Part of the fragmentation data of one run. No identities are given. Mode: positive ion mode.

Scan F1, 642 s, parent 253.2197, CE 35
strong (>30%): 207.122
medium (5-30%): 208.108
weak (<5%): 197.209 209.202 211.130 235.118

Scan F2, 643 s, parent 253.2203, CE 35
strong (>30%): 207.117
medium (5-30%): 208.131
weak (<5%): 197.086 209.196 211.117 235.025

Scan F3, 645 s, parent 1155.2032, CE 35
strong (>30%): 1090.225 1107.570 1118.780

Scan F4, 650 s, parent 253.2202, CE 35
strong (>30%): 207.100
medium (5-30%): 208.169
weak (<5%): 196.963 209.067 211.110 235.185

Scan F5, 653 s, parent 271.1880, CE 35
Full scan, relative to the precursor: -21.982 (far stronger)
strong (>30%): 229.133 230.011 230.932 253.049
medium (5-30%): 85.089 98.082 126.989 135.115 185.083 189.064 197.129 207.094 224.140 225.096 226.232 227.189 234.929 238.882 241.985 246.869 252.075 254.085 255.034
weak (<5%): 137.114 184.171 186.238 243.072 249.058

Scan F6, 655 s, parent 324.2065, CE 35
strong (>30%): 268.162
medium (5-30%): 212.144 269.196 278.956
weak (<5%): 279.963 281.922 282.920 306.099 307.075

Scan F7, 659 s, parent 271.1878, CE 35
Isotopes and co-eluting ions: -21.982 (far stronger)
strong (>30%): 229.033 229.961 230.986 252.265 253.136
medium (5-30%): 85.048 127.065 169.168 196.082 211.200 212.235 225.111 225.906 226.782 242.121 243.094 247.249 248.193 249.023 251.076 254.164
weak (<5%): 103.072 139.119 199.152 227.983 235.093 255.236 257.107

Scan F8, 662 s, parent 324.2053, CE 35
strong (>30%): 268.171
medium (5-30%): 269.213 279.018
weak (<5%): 212.107 280.124 282.355 282.988 305.204 305.983 307.046

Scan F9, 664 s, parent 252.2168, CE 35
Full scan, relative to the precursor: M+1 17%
strong (>30%): 207.110
medium (5-30%): 208.081
weak (<5%): 197.241 209.215 235.069

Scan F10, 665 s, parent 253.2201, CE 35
strong (>30%): 207.062
medium (5-30%): 208.169
weak (<5%): 192.957 197.190 209.191 235.129

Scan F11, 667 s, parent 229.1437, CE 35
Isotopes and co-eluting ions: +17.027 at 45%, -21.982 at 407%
strong (>30%): 146.940 211.035
medium (5-30%): 129.010 141.087 187.057 193.116 212.025
weak (<5%): 70.937 83.113 101.075 110.976 130.142 147.913 154.998 168.939 183.075 187.927 188.979 194.108 213.072

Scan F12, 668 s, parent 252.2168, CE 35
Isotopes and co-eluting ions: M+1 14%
strong (>30%): 207.084
medium (5-30%): 208.191
weak (<5%): 151.174 197.247 211.058 235.091

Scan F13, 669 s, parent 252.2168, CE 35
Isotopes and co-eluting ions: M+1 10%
strong (>30%): 207.079
medium (5-30%): 208.089
weak (<5%): 196.920 211.005 235.067

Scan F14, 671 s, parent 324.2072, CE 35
strong (>30%): 268.111
medium (5-30%): 269.183 278.864
weak (<5%): 212.024 276.983 282.185 282.977 307.067

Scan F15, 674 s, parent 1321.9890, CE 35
strong (>30%): 977.859 989.901 1089.895 1189.844
medium (5-30%): 745.945 765.986 857.622 865.854 877.957 979.075 990.926 1077.935 1078.968 1090.991 1190.976 1321.999
weak (<5%): 503.869 534.075 754.233 778.219 845.740 879.046 1057.996 1075.903 1092.005 1169.923 1170.863 1192.087

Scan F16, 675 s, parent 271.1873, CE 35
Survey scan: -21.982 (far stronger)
strong (>30%): 228.876 229.848 230.989 252.930
medium (5-30%): 85.122 127.083 158.147 211.036 223.836 225.115 225.983 226.974 242.229 243.938 246.745 248.805 254.132 255.165
weak (<5%): 137.057 147.100 158.946 175.157 183.188 198.244 198.970 242.929 249.784 251.722

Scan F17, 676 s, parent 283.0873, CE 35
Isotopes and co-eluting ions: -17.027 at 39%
strong (>30%): 239.097 241.090 265.133
medium (5-30%): 95.076 109.138 135.035 136.058 149.916 186.186 203.062 212.982 219.055 225.182 236.198 237.095 238.155 241.996 243.043 247.115 264.091 266.141 266.945
weak (<5%): 83.089 157.156 162.944 164.963 209.036 271.234

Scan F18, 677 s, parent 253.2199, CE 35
strong (>30%): 207.105
medium (5-30%): 208.100
weak (<5%): 209.120 234.926

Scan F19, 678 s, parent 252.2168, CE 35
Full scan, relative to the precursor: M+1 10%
strong (>30%): 207.132
medium (5-30%): 208.181
weak (<5%): 197.222 209.189 211.004 235.010

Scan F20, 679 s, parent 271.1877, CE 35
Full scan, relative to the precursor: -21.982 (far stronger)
strong (>30%): 229.079 230.958 253.088
medium (5-30%): 85.036 126.974 189.072 224.120 224.950 225.984 227.878 229.882 248.721 252.161 254.164 255.027
weak (<5%): 102.859 109.122 131.027 144.102 160.084 171.141 208.952 214.222 226.787 237.097 246.848 247.983 251.114

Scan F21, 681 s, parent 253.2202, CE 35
strong (>30%): 207.115
medium (5-30%): 208.128
weak (<5%): 197.113 209.125 211.039 235.106

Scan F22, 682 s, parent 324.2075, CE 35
strong (>30%): 268.160
medium (5-30%): 269.276 279.015 282.936
weak (<5%): 212.127 278.098 281.992 306.056

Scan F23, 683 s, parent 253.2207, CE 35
strong (>30%): 207.046
medium (5-30%): 208.128
weak (<5%): 209.237 211.063 235.058

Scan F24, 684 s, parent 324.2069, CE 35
strong (>30%): 268.194
medium (5-30%): 212.143 269.187 278.977
weak (<5%): 277.132 280.131 282.961 283.916 305.161

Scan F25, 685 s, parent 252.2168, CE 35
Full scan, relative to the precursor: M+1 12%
strong (>30%): 207.084
medium (5-30%): 208.134
weak (<5%): 197.247 209.157 235.136

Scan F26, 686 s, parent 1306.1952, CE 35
strong (>30%): 1029.151 1092.224 1260.136

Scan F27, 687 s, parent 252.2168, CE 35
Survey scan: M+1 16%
strong (>30%): 207.079
medium (5-30%): 208.079
weak (<5%): 197.156 209.173 210.970 235.191

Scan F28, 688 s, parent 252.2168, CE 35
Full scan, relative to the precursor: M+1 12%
strong (>30%): 207.098
medium (5-30%): 208.116
weak (<5%): 197.225 235.006

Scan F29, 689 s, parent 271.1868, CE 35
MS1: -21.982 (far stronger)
strong (>30%): 228.976 229.975 230.949 253.084
medium (5-30%): 85.074 127.021 135.141 206.944 210.913 225.092 226.149 227.254 235.217 243.190 247.054 248.843 252.316 253.913 254.840
weak (<5%): 113.053 125.141 141.051 143.049 176.972 201.132 223.858 240.070 242.258

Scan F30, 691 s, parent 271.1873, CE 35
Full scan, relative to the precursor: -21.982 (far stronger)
strong (>30%): 228.936 229.917 230.950 253.128
medium (5-30%): 84.998 127.087 223.978 224.994 227.046 242.953 252.078 254.229 255.036
weak (<5%): 112.033 141.139 149.047 158.116 182.950 186.936 196.118 210.977 213.157 217.036 226.156 235.178 241.976 245.001 248.750

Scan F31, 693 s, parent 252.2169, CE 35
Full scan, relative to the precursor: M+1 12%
strong (>30%): 207.112
medium (5-30%): 208.146
weak (<5%): 209.083 211.119 235.004

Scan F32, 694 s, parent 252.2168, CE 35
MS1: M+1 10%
strong (>30%): 207.113
medium (5-30%): 208.169
weak (<5%): 209.213 235.949

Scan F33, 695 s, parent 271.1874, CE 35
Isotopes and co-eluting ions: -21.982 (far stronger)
strong (>30%): 228.992 229.951 230.871 253.042
medium (5-30%): 85.078 126.992 223.944 224.987 226.064 248.010 252.121 254.112
weak (<5%): 125.157 157.080 190.159 192.834 197.012 203.221 207.189 209.248 213.122 214.882 226.925 235.213 237.137 240.959 251.123 255.214

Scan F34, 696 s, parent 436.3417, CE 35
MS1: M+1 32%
strong (>30%): 390.983
medium (5-30%): 391.980
weak (<5%): 149.074

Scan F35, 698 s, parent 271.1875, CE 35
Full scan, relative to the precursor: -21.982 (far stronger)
strong (>30%): 225.137 228.907 229.852 230.963 253.004
medium (5-30%): 84.996 126.921 223.962 226.034 242.113 246.839 248.815 252.088 254.116 254.953
weak (<5%): 120.980 132.849 141.118 143.131 157.102 183.199 197.219 203.076 210.949 214.829 226.946 251.281 258.975

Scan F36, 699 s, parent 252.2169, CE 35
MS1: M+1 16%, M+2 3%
strong (>30%): 207.057
medium (5-30%): 208.186
weak (<5%): 151.152 197.145 209.231 211.034 234.975

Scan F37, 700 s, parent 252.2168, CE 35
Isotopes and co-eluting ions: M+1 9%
strong (>30%): 207.088
medium (5-30%): 208.113
weak (<5%): 209.124 234.998

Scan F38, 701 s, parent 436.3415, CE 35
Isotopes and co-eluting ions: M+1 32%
strong (>30%): 390.998
medium (5-30%): 392.009
weak (<5%): 149.007 278.898

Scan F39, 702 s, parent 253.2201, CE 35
strong (>30%): 207.095
medium (5-30%): 208.167
weak (<5%): 193.144 209.085 211.037 235.094

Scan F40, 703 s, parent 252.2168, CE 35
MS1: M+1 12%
strong (>30%): 207.070
medium (5-30%): 208.143
weak (<5%): 151.149 209.095 235.115

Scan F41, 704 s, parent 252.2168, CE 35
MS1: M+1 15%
strong (>30%): 207.044
medium (5-30%): 208.137
weak (<5%): 197.125 209.234 211.100 235.159

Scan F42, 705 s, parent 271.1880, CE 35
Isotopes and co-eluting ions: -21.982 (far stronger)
strong (>30%): 228.905 229.860 230.889 253.123
medium (5-30%): 85.092 127.054 141.019 189.228 203.095 207.154 224.100 225.042 226.906 235.282 242.271 247.910 248.783 251.946 254.116 255.001
weak (<5%): 160.102 174.984 211.263 225.807 228.123 239.897 242.938 246.849

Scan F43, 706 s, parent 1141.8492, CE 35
strong (>30%): 1052.049 1119.878

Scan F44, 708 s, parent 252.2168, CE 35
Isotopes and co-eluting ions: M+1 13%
strong (>30%): 207.022
medium (5-30%): 208.068
weak (<5%): 151.149 197.139 208.976 210.917 235.100

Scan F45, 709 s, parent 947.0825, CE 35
strong (>30%): 889.927 890.965 899.504 900.911

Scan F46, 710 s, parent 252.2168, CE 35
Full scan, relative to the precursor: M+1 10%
strong (>30%): 207.113
medium (5-30%): 208.133
weak (<5%): 151.194 209.222 212.934 235.205

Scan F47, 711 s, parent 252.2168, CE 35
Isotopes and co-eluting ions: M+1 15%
strong (>30%): 207.101
medium (5-30%): 208.118
weak (<5%): 197.151 209.049 235.186

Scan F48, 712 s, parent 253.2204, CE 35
strong (>30%): 207.121
medium (5-30%): 208.227
weak (<5%): 197.162 209.119 213.072 235.055

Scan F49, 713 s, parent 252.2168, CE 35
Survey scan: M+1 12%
strong (>30%): 207.108
medium (5-30%): 208.202
weak (<5%): 209.247 213.011 235.155

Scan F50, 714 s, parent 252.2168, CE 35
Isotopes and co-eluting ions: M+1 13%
strong (>30%): 207.135
medium (5-30%): 208.102
weak (<5%): 197.230 235.093

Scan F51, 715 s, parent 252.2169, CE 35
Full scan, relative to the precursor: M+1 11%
strong (>30%): 207.089
medium (5-30%): 208.187
weak (<5%): 197.107 209.189 211.034 212.241 234.736

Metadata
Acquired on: LTQ-FT (Thermo Fisher Scientific)
This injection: blank injection
Data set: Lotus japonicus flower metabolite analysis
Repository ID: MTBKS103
